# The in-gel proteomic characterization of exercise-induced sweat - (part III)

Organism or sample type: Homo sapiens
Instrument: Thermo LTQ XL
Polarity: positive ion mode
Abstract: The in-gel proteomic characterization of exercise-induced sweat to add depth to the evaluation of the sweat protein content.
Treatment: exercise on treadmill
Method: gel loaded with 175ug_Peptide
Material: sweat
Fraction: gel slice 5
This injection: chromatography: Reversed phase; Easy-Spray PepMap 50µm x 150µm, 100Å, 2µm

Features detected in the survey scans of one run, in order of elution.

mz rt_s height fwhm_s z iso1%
597.397 2371 2.2e4 35 - -
1286.571 2371 2.0e4 27 - -
555.387 2371 1.6e4 44 - -
618.848 2371 1.6e4 44 - -
862.472 2371 1.5e4 35 - -
411.260 2371 1.4e4 35 - -
1748.681 2371 1.3e4 73 - -
644.275 2371 1.3e4 44 - -
897.443 2388 4.4e4 62 1 40
1069.528 2397 5.6e4 44 - -
799.378 2397 3.9e4 44 1 26
1041.534 2397 3.0e4 71 1 47
597.347 2397 2.8e4 35 - -
670.335 2397 2.8e4 44 - -
998.492 2397 1.8e4 90 1 61
554.305 2397 1.7e4 44 - -
870.452 2397 1.4e4 62 - -
870.542 2397 1.3e4 35 - -
1187.676 2432 6.7e4 28 1 53
1002.039 2432 6.6e4 45 1 23
1108.921 2432 4.2e4 28 - -
1191.593 2432 2.3e4 37 - -
1059.081 2432 2.2e4 28 - -
1045.565 2442 1.0e5 37 1 44
1008.545 2442 1.0e5 46 2 87
1108.555 2442 9.1e4 37 1 55
932.481 2442 8.2e4 37 1 43
1209.603 2442 8.1e4 37 1 68
1201.691 2442 8.1e4 37 1 51
994.511 2442 7.8e4 37 1 47
458.188 2442 6.6e4 37 1 16
465.282 2442 6.4e4 37 1 21
758.416 2442 5.7e4 46 1 37
823.447 2442 4.9e4 37 1 45
1065.087 2442 4.8e4 28 2 79
1314.775 2442 4.3e4 28 1 74
676.378 2442 4.2e4 46 1 49
937.490 2442 4.2e4 37 1 39
779.953 2442 4.2e4 71 2 76
951.533 2442 3.8e4 28 - -
845.449 2442 3.4e4 46 - -
1113.259 2442 3.0e4 28 3 169
437.287 2442 3.0e4 46 - -
590.326 2442 2.5e4 28 - -
894.010 2442 2.4e4 45 - -
836.496 2442 2.2e4 28 2 128
795.452 2442 2.0e4 46 1 48
661.363 2442 2.0e4 55 - -
1558.900 2442 1.9e4 28 - -
1428.863 2442 1.9e4 45 - -
352.198 2442 1.5e4 37 - -
413.167 2442 1.4e4 28 - -
1091.529 2442 1.3e4 37 - -
589.229 2442 1.3e4 37 - -
1037.543 2478 5.3e6 26 1 57
378.203 2478 2.4e6 35 1 20
1324.691 2478 2.1e6 53 1 72
907.989 2478 1.2e6 26 2 106
491.286 2478 9.7e5 35 1 26
760.425 2478 8.8e5 44 1 31
1237.659 2478 7.9e5 26 1 62
1437.776 2478 7.9e5 26 1 77
647.340 2478 6.6e5 26 1 28
699.346 2478 5.0e5 44 1 32
1150.627 2478 4.6e5 26 1 62
778.435 2478 4.6e5 35 1 30
665.351 2478 4.0e5 26 1 26
578.319 2478 3.9e5 26 1 34
918.980 2478 3.7e5 26 2 98
827.405 2478 3.3e5 26 1 38
1550.860 2478 3.3e5 26 1 86
629.330 2478 3.2e5 26 1 28
1814.971 2478 3.0e5 26 1 92
571.288 2478 2.8e5 26 1 29
383.229 2478 2.3e5 53 - -
467.261 2478 2.1e5 26 1 28
424.219 2478 2.1e5 26 1 18
940.490 2478 1.9e5 35 1 44
1020.517 2478 1.9e5 26 1 59
396.224 2478 1.7e5 26 - -
926.963 2478 1.6e5 26 2 90
560.308 2478 1.5e5 26 1 30
614.330 2478 1.5e5 26 1 21
463.292 2478 1.3e5 26 - -
728.373 2478 1.3e5 26 1 36
401.240 2478 1.3e5 35 - -
642.325 2478 1.3e5 26 - -
534.256 2478 1.3e5 26 1 21
929.971 2478 1.2e5 26 2 100
937.953 2478 1.2e5 26 2 76
934.948 2478 1.1e5 26 2 73
920.469 2478 9.0e4 26 - -
496.313 2478 8.4e4 26 - -
891.437 2478 8.3e4 26 - -
750.440 2478 7.9e4 26 1 52
810.379 2478 7.7e4 26 - -
439.266 2478 6.9e4 26 - -
586.335 2478 6.4e4 26 - -
1836.953 2478 6.2e4 26 - -
365.219 2478 5.9e4 26 - -
552.267 2478 5.7e4 26 - -
1306.682 2478 5.6e4 26 - -
465.235 2478 5.5e4 26 - -
775.933 2478 5.4e4 26 - -
514.324 2478 5.0e4 26 - -
385.208 2478 4.9e4 44 - -
742.413 2478 4.5e4 26 - -
940.963 2478 4.4e4 26 2 75
1059.525 2478 4.0e4 26 1 53
390.239 2478 3.9e4 26 - -
945.435 2478 3.9e4 44 2 144
732.429 2478 3.9e4 26 - -
619.345 2478 3.6e4 26 - -
447.224 2478 3.5e4 26 - -
407.193 2478 3.4e4 26 - -
637.356 2478 3.3e4 26 - -
373.245 2478 3.2e4 26 - -
355.235 2478 3.1e4 35 - -
899.485 2478 3.1e4 44 - -
1346.673 2478 2.9e4 26 1 89
550.323 2478 2.6e4 26 - -
404.193 2478 2.6e4 26 - -
1038.580 2478 2.6e4 53 - -
498.292 2478 2.4e4 44 - -
370.209 2478 2.3e4 44 - -
359.172 2478 2.1e4 91 - -
711.347 2478 2.1e4 53 - -
1308.665 2478 1.9e4 26 - -
376.196 2478 1.6e4 53 - -
1474.911 2495 4.6e4 27 - -
1475.245 2495 3.3e4 27 - -
512.197 2504 1.5e5 46 1 13
1384.531 2504 6.5e4 37 - -
1425.556 2504 4.8e4 46 3 243
1433.219 2504 4.2e4 37 1 76
1810.219 2504 4.1e4 46 - -
1882.235 2504 2.8e4 57 2 225
1810.718 2504 2.6e4 37 - -
1448.206 2504 2.5e4 37 - -
1441.547 2504 1.9e4 37 1 66
1397.182 2504 1.5e4 57 - -
1376.871 2513 6.6e4 37 3 201
1384.866 2513 6.3e4 47 - -
1385.200 2513 4.9e4 37 1 67
1391.859 2513 3.0e4 37 1 54
1390.189 2513 2.6e4 47 - -
1184.422 2513 2.5e4 47 - -
1386.871 2513 2.5e4 47 - -
1435.890 2513 2.4e4 47 - -
1453.196 2513 2.1e4 57 - -
1402.839 2513 2.0e4 38 - -
1397.846 2513 2.0e4 37 - -
1404.509 2513 1.8e4 47 1 67
1434.887 2513 1.8e4 37 3 198
1442.210 2513 1.3e4 47 - -
388.122 2513 1.3e4 57 - -
1436.227 2513 1.3e4 37 - -
366.140 2522 6.1e5 66 1 15
1386.537 2522 3.5e4 38 1 68
1736.687 2522 3.3e4 57 2 236
1389.854 2522 2.3e4 47 - -
803.293 2522 2.3e4 57 1 44
679.217 2522 2.0e4 57 - -
454.156 2522 1.9e4 66 - -
1109.537 2522 1.7e4 82 - -
920.484 2522 1.4e4 66 - -
1591.640 2522 1.3e4 47 - -
1750.683 2522 1.3e4 66 2 154
657.235 2532 8.6e5 57 1 25
698.262 2532 1.2e5 48 1 34
1761.767 2532 8.7e4 66 1 92
1255.159 2532 8.3e4 30 3 187
495.182 2532 7.9e4 48 - -
1554.121 2532 7.5e4 38 2 180
1615.709 2532 5.7e4 66 1 92
407.166 2532 5.6e4 38 - -
819.289 2532 5.4e4 47 1 29
528.192 2532 5.4e4 57 - -
1270.148 2532 4.8e4 30 3 135
1281.126 2532 4.4e4 30 - -
1473.094 2532 3.8e4 57 2 134
1268.143 2532 3.2e4 30 - -
1256.832 2532 3.0e4 30 - -
1275.135 2532 2.7e4 39 - -
1268.836 2532 2.7e4 30 3 174
1275.471 2532 2.7e4 39 - -
1277.808 2532 2.4e4 39 - -
1262.488 2532 2.2e4 39 - -
1263.819 2532 2.2e4 30 - -
1277.139 2532 2.0e4 39 1 101
1575.135 2532 1.9e4 39 - -
1290.121 2532 1.7e4 47 - -
1288.119 2532 1.7e4 48 - -
1041.534 2532 1.6e4 75 - -
1192.573 2532 1.4e4 138 - -
1482.094 2532 1.3e4 39 - -
1896.733 2532 1.3e4 48 - -
1281.458 2532 1.3e4 48 - -
685.230 2542 8.6e4 48 1 22
1265.160 2542 4.3e4 39 - -
